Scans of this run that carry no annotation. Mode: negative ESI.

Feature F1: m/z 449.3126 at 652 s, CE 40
399.8775:52 301.8090:65 301.7746:100 144.0370:54

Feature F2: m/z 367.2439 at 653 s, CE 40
301.7859:100 213.1646:41 202.9870:57 61.9871:61 59.0127:71

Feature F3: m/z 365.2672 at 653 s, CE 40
365.2707:26 358.0470:6 339.3979:6 317.1353:6 297.1527:6 283.2640:100 283.2298:12 175.1989:6 131.1556:5 82.0217:5 59.0126:19

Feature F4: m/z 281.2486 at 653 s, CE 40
281.2484:100 187.2365:1

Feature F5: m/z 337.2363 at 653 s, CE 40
337.2376:19 301.8073:8 255.2326:100 96.9590:14 95.0784:6 87.9592:6 59.0127:23

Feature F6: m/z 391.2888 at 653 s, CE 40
331.2693:1 301.8160:2 301.7744:3 59.0125:100

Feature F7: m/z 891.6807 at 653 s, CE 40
831.6530:77 741.6073:76 699.5604:100 313.7853:13 301.7885:29 198.0720:13

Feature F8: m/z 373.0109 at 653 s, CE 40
331.2640:32 301.7801:26 190.9592:23 141.0162:77 127.0000:100 79.8816:17 61.9874:30 59.0126:84

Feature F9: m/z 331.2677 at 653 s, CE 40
331.2668:100 313.2580:20 295.2466:15 209.7986:4 128.8767:3 102.1048:4 85.0333:3 76.9691:8 60.9739:8 59.0126:4

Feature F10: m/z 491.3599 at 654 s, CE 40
396.4641:94 301.7962:100 165.9941:76 163.1641:86 162.0856:84 67.0875:75

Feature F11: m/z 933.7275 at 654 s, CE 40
908.7549:12 873.7054:31 774.9312:10 741.6064:100 468.8134:10 301.7838:49 110.0349:10

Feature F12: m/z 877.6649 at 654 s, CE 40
831.6613:73 741.6035:100 699.5663:99 351.3807:49 121.9701:43

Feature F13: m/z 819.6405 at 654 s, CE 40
759.6159:31 701.5651:13 627.5223:100 432.1997:13 301.7923:23 114.0904:15 87.9394:13 87.0549:13

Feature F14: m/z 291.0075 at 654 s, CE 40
209.0794:15 141.0157:31 127.0001:78 79.9561:22 61.9871:28 59.0125:100

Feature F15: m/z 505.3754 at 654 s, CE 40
445.3551:7 372.3514:1 331.2675:2 301.7891:3 244.1780:2 228.8384:1 122.9551:2 81.0373:2 59.0125:100 52.9634:1

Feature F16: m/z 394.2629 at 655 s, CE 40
375.9598:20 353.6921:19 326.1873:23 312.1723:34 309.1758:22 301.7968:22 222.1751:18 168.0906:16 103.9271:14 61.9872:100 59.0126:57 51.0669:14

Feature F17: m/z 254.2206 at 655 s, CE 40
254.2207:100 208.0932:8 186.1123:14 112.9074:6 112.0005:6 93.1152:6 56.9857:6

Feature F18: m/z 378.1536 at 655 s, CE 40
378.1528:70 293.1784:38 236.1046:50 221.1538:48 220.1467:36 145.1327:8 110.9926:9 61.9870:100 50.9101:8

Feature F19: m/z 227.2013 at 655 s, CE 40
227.2012:100 185.0457:11 86.0120:6 59.0125:9 57.0332:7

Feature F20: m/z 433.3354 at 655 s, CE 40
301.7949:14 283.2643:6 120.1367:7 59.0126:100

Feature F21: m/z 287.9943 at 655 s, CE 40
227.9737:8 203.9719:11 129.1645:4 125.1216:4 63.0378:4 61.9870:6 59.0126:100

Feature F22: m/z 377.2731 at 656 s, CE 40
136.5759:83 97.5723:89 61.9872:90 61.5527:100

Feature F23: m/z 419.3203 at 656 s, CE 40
337.2370:36 301.7834:29 255.2326:25 165.8783:18 121.9589:16 85.9180:16 59.0125:100

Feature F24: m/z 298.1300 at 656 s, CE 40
184.0426:100 184.0148:9 183.0116:10 166.0317:19 164.0152:6 61.9872:8 60.9739:36 52.9261:5 51.9343:5

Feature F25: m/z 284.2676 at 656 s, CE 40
284.2674:100 86.0147:3 79.9485:3 61.9870:4 59.0127:3

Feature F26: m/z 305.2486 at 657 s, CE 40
305.2489:100 301.8029:10 301.7693:7 190.1471:6 141.0164:30 127.8576:5 86.0133:6 79.9560:8 71.8825:4 59.0125:41 58.9876:4

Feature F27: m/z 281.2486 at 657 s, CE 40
281.3440:1 281.2485:100 281.1739:1

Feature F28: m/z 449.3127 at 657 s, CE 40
405.1057:68 301.7958:100 299.2672:71 214.0695:60 208.0965:59 198.0698:63

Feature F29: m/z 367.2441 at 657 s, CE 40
301.8041:100 301.7693:76 73.8884:47 72.9586:48 61.9871:66

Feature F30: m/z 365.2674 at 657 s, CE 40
365.2673:20 297.1548:10 283.2643:100 232.0221:8 59.0127:16 54.0042:6

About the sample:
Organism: Homo sapiens; Rickettsia parkeri
Instrument: Thermo Q Exactive HF hybrid Orbitrap
Strain: A549
Time: 4 days
Material: A549 cells
Treatment: Rickettsia parkeri infection
Data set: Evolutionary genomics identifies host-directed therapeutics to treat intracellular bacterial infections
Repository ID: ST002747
